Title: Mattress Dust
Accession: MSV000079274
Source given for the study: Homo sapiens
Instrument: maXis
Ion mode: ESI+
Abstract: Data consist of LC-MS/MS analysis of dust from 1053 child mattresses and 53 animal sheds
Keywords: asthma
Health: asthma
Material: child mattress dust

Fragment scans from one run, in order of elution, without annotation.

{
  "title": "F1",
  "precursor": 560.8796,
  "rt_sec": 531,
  "peakList": [[377.2153, 999], [333.1852, 972], [166.0916, 939], [133.0894, 906], [177.1108, 846]]
}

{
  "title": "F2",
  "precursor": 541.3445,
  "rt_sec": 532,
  "peakList": [[541.3441, 999], [333.1855, 62], [283.2587, 57], [538.3322, 38], [377.2109, 36], [375.2011, 30], [178.1171, 29]]
}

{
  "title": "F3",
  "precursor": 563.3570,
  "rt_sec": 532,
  "peakList": [[563.3580, 999], [561.3991, 116], [144.0761, 102], [166.0887, 60], [375.2014, 59]]
}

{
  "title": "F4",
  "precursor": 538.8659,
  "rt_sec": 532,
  "peakList": [[177.1119, 999], [133.0876, 957], [144.0761, 533], [221.1323, 453], [419.2249, 395], [375.2036, 353]]
}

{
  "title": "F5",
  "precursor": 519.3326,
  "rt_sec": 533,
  "peakList": [[519.3300, 999], [517.3654, 117], [177.1091, 47], [166.0879, 47], [133.0873, 46], [516.8287, 41], [516.3231, 38], [333.1919, 34], [377.2135, 32], [289.1604, 27]]
}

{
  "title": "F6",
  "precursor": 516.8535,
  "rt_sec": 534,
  "peakList": [[144.0766, 999], [133.0873, 749], [177.1114, 625], [333.1923, 504], [377.2146, 460], [166.0893, 438], [289.1610, 406], [221.1380, 302]]
}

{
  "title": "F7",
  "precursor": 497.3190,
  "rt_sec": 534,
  "peakList": [[497.3175, 999], [133.0871, 70], [494.3095, 69], [333.1849, 51], [494.8118, 36], [377.2117, 28], [289.1620, 25]]
}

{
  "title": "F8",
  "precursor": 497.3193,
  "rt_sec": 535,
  "peakList": [[497.3188, 999], [177.1140, 47], [133.0872, 42], [144.0742, 40], [494.3027, 34], [333.1874, 31], [421.2434, 24], [495.3158, 21]]
}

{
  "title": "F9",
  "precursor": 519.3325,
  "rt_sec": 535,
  "peakList": [[519.3311, 999], [517.3682, 92], [333.1898, 57], [162.9920, 52], [144.0759, 49], [166.0902, 49], [211.1888, 45], [375.2050, 44]]
}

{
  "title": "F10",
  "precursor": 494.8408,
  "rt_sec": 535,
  "peakList": [[133.0864, 999], [177.1111, 551], [144.0785, 482], [427.2085, 345], [377.2101, 339], [166.0894, 316], [333.1891, 279], [421.2361, 217], [221.1349, 214], [375.2076, 183]]
}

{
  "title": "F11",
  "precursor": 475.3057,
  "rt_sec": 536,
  "peakList": [[475.3039, 999], [289.1625, 63], [472.7986, 52], [333.1916, 43], [177.1165, 41], [375.1974, 31], [166.0878, 30], [473.3437, 27], [144.0780, 26]]
}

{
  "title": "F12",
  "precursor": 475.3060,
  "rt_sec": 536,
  "peakList": [[475.3053, 999], [472.2983, 50], [333.1870, 49], [177.1113, 47], [472.7957, 40], [473.3466, 40], [133.0865, 37], [221.1342, 35], [144.0759, 33], [377.2139, 32]]
}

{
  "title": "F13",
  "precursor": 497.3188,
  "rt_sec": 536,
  "peakList": [[497.3169, 999], [177.1168, 60], [133.0882, 52], [427.2142, 51], [494.8083, 43], [333.1880, 39]]
}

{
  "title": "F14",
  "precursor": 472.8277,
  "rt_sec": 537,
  "peakList": [[333.1885, 999], [177.1100, 842], [133.0860, 723], [289.1608, 666], [166.0937, 662], [144.0780, 540], [334.1882, 482], [450.2827, 475]]
}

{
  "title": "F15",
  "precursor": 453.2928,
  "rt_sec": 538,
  "peakList": [[453.2943, 999], [451.2851, 35], [450.7780, 34], [177.1122, 33], [437.2394, 33]]
}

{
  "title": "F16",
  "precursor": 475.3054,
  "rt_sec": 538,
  "peakList": [[475.3043, 999], [473.3427, 91], [472.2966, 77], [144.0718, 75], [333.1868, 70], [472.7957, 64], [177.1124, 63], [377.2155, 57], [287.1440, 47]]
}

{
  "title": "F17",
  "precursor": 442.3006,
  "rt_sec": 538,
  "peakList": [[309.2830, 999], [333.1882, 759], [133.0895, 473], [177.1186, 458]]
}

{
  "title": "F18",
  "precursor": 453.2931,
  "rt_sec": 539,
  "peakList": [[453.2919, 999], [450.7885, 99], [177.1142, 58], [377.2189, 56]]
}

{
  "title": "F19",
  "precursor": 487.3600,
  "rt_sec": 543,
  "peakList": [[487.3596, 999], [311.2932, 46]]
}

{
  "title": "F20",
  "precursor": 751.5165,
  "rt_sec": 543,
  "peakList": [[751.5167, 999]]
}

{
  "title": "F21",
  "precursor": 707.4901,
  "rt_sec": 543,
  "peakList": [[707.4899, 999]]
}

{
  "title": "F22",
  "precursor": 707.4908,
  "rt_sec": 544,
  "peakList": [[707.4905, 999], [133.0849, 14]]
}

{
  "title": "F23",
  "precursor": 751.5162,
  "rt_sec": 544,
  "peakList": [[751.5164, 999]]
}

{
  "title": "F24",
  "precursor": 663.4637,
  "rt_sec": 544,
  "peakList": [[663.4656, 999]]
}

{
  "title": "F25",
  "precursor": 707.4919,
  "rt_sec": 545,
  "peakList": [[707.4912, 999]]
}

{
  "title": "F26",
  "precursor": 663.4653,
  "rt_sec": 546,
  "peakList": [[663.4651, 999]]
}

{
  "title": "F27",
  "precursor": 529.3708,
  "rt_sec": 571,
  "peakList": [[529.3686, 999]]
}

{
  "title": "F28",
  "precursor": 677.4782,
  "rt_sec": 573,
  "peakList": [[677.4800, 999], [144.0787, 44]]
}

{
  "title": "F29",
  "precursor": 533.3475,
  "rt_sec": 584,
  "peakList": [[533.3452, 999], [177.1152, 111], [333.1855, 53], [525.2711, 43], [133.0856, 38]]
}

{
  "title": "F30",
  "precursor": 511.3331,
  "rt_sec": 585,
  "peakList": [[511.3334, 999], [166.0898, 79], [333.1889, 69], [419.2337, 64], [377.2120, 59], [133.0874, 50], [508.8334, 50]]
}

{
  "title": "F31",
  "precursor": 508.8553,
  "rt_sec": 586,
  "peakList": [[177.1124, 999], [133.0870, 532], [333.1899, 479], [377.2113, 452], [166.0915, 431], [144.0774, 387], [375.1917, 327]]
}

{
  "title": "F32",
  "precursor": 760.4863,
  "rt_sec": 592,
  "peakList": [[760.4866, 999], [144.0782, 58], [375.1908, 49], [177.1113, 48], [133.0873, 43]]
}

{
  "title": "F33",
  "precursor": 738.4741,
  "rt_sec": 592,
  "peakList": [[738.4730, 999], [144.0772, 80], [166.0914, 60], [133.0856, 44], [333.1864, 39], [221.1407, 34], [188.1052, 34], [177.1121, 28], [210.1219, 24], [377.2115, 23]]
}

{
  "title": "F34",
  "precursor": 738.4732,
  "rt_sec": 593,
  "peakList": [[738.4724, 999], [144.0777, 63], [177.1136, 41], [166.0907, 36], [377.2159, 30], [735.5153, 28], [133.0867, 27], [210.1173, 25], [276.1511, 21]]
}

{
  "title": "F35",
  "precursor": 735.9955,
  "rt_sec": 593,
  "peakList": [[133.0863, 999], [177.1133, 865], [166.0904, 771], [377.2138, 682], [221.1351, 621]]
}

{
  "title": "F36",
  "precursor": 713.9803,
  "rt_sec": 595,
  "peakList": [[177.1129, 999], [144.0765, 754], [133.0871, 725], [188.1051, 521], [221.1389, 416], [223.1526, 376], [311.2937, 371], [421.2388, 367], [333.1844, 329], [166.0883, 298]]
}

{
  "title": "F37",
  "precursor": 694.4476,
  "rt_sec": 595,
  "peakList": [[694.4467, 999], [144.0770, 59], [177.1123, 41], [133.0856, 40], [471.3291, 30], [691.4931, 26], [692.5038, 25], [166.0903, 24], [421.2394, 21], [232.1252, 19]]
}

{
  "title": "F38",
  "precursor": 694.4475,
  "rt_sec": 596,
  "peakList": [[694.4465, 999], [691.4962, 107], [144.0777, 50], [177.1115, 49], [692.4975, 49], [133.0864, 39], [166.0911, 34], [421.2368, 22], [289.1606, 22], [333.1882, 21]]
}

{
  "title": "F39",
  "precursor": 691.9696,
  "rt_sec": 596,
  "peakList": [[144.0769, 999], [188.1026, 818], [133.0870, 811], [166.0892, 632], [177.1129, 548], [377.2119, 415], [117.0931, 350], [690.0831, 339], [333.1875, 323], [421.2377, 321]]
}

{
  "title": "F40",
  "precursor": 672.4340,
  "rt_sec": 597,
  "peakList": [[672.4332, 999], [133.0867, 44], [311.2946, 31], [177.1142, 31], [166.0904, 30], [144.0768, 29], [188.1010, 29], [377.2139, 25], [333.1877, 22], [421.2422, 15]]
}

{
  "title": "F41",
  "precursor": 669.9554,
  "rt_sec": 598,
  "peakList": [[177.1126, 999], [133.0869, 952], [377.2155, 698], [144.0777, 618], [188.1019, 395], [166.0885, 381], [311.2961, 278], [421.2423, 264], [210.1158, 247], [333.1863, 225]]
}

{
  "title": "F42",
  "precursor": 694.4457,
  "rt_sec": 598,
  "peakList": [[694.4447, 999], [691.4948, 430], [692.4962, 203], [650.4219, 45], [377.2175, 43], [133.0879, 39]]
}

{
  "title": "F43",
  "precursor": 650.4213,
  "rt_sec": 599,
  "peakList": [[650.4198, 999], [647.4694, 151], [648.4745, 75], [133.0874, 60], [177.1116, 43], [377.2106, 31], [333.1859, 28], [421.2457, 27], [166.0881, 27], [144.0767, 27]]
}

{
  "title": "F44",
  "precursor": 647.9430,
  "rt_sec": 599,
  "peakList": [[133.0868, 999], [144.0786, 481], [177.1126, 426], [166.0892, 376], [333.1866, 338], [377.2128, 224], [221.1369, 217], [421.2472, 190], [232.1255, 177], [569.3070, 143]]
}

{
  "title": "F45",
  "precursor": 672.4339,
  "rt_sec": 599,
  "peakList": [[672.4330, 999], [133.0868, 62], [144.0768, 53], [421.2426, 29], [188.1048, 29], [377.2128, 28], [657.3757, 26]]
}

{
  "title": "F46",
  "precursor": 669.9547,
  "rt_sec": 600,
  "peakList": [[177.1116, 999], [133.0866, 958], [283.2614, 797], [144.0764, 748], [166.0928, 700], [311.2939, 467], [188.0974, 426], [471.3356, 391], [289.1585, 374], [377.2162, 364]]
}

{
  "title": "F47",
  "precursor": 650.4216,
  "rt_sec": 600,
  "peakList": [[650.4208, 999], [647.4705, 272], [648.4725, 185], [177.1129, 43], [133.0861, 37], [375.2036, 28], [333.1864, 26], [166.0895, 24], [377.2160, 22], [144.0773, 17]]
}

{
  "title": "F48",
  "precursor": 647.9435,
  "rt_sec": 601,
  "peakList": [[177.1134, 999], [144.0776, 963], [166.0905, 773], [133.0854, 757], [377.2163, 664], [333.1876, 626], [646.3867, 488], [375.2035, 436], [646.0598, 432], [421.2451, 396]]
}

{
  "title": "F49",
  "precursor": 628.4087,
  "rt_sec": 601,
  "peakList": [[628.4069, 999], [133.0866, 40], [166.0907, 37], [144.0774, 33], [177.1116, 31], [333.1868, 30], [377.2155, 26], [421.2377, 21], [523.2690, 19], [210.1167, 19]]
}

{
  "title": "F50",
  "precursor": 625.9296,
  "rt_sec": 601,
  "peakList": [[133.0864, 999], [144.0767, 691], [177.1119, 568], [166.0905, 558], [421.2411, 469], [377.2182, 454], [333.1895, 316], [188.1018, 279], [210.1116, 265], [221.1340, 254]]
}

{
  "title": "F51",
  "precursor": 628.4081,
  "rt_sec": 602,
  "peakList": [[628.4078, 999], [144.0782, 42], [311.2939, 36], [133.0877, 33], [166.0885, 32], [377.2114, 25], [421.2325, 24], [283.2647, 23], [177.1119, 21], [312.2951, 16]]
}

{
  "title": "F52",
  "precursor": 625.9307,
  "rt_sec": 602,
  "peakList": [[177.1129, 999], [133.0865, 981], [166.0909, 750], [283.2622, 700], [144.0772, 665], [188.1036, 366], [333.1879, 360], [377.2167, 360], [311.2946, 291], [178.1185, 272]]
}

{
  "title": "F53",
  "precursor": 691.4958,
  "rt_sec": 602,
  "peakList": [[691.4951, 999]]
}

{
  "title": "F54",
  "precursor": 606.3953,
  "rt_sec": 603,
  "peakList": [[606.3945, 999], [603.4432, 284], [604.4479, 244], [133.0851, 39], [144.0774, 38], [177.1129, 38], [377.2144, 32], [333.1887, 30], [378.2174, 19], [188.1039, 18]]
}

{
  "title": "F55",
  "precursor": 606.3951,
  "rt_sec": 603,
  "peakList": [[606.3950, 999], [603.4437, 427], [604.4471, 365], [144.0762, 51], [133.0884, 36], [166.0875, 33], [177.1118, 29], [377.2145, 29], [333.1917, 23], [221.1397, 19]]
}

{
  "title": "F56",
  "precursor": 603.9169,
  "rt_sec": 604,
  "peakList": [[133.0872, 999], [177.1136, 541], [144.0769, 510], [166.0873, 414], [333.1873, 368], [377.2150, 362], [188.1069, 244], [569.3184, 224], [399.2825, 185], [421.2430, 174]]
}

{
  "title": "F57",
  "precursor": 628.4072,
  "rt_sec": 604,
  "peakList": [[628.4089, 999], [283.2638, 240], [284.2661, 70], [166.0885, 66], [584.9064, 59], [144.0779, 59], [133.0874, 54], [177.1125, 52]]
}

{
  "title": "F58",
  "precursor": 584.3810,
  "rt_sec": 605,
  "peakList": [[584.3813, 999], [283.2617, 59], [177.1129, 33], [377.2126, 31], [133.0865, 28], [188.1024, 26], [166.0893, 26], [221.1363, 26], [144.0763, 23], [289.1647, 21]]
}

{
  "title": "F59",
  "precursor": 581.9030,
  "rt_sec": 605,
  "peakList": [[133.0854, 999], [283.2624, 890], [166.0888, 752], [333.1877, 643], [377.2122, 437], [144.0773, 422], [177.1117, 363], [289.1630, 303], [421.2390, 269], [221.1389, 267]]
}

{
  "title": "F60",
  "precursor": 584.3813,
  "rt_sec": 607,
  "peakList": [[584.3810, 999], [133.0856, 93], [311.2943, 79], [283.2624, 59], [166.0882, 47], [144.0775, 36], [221.1367, 31], [421.2366, 30]]
}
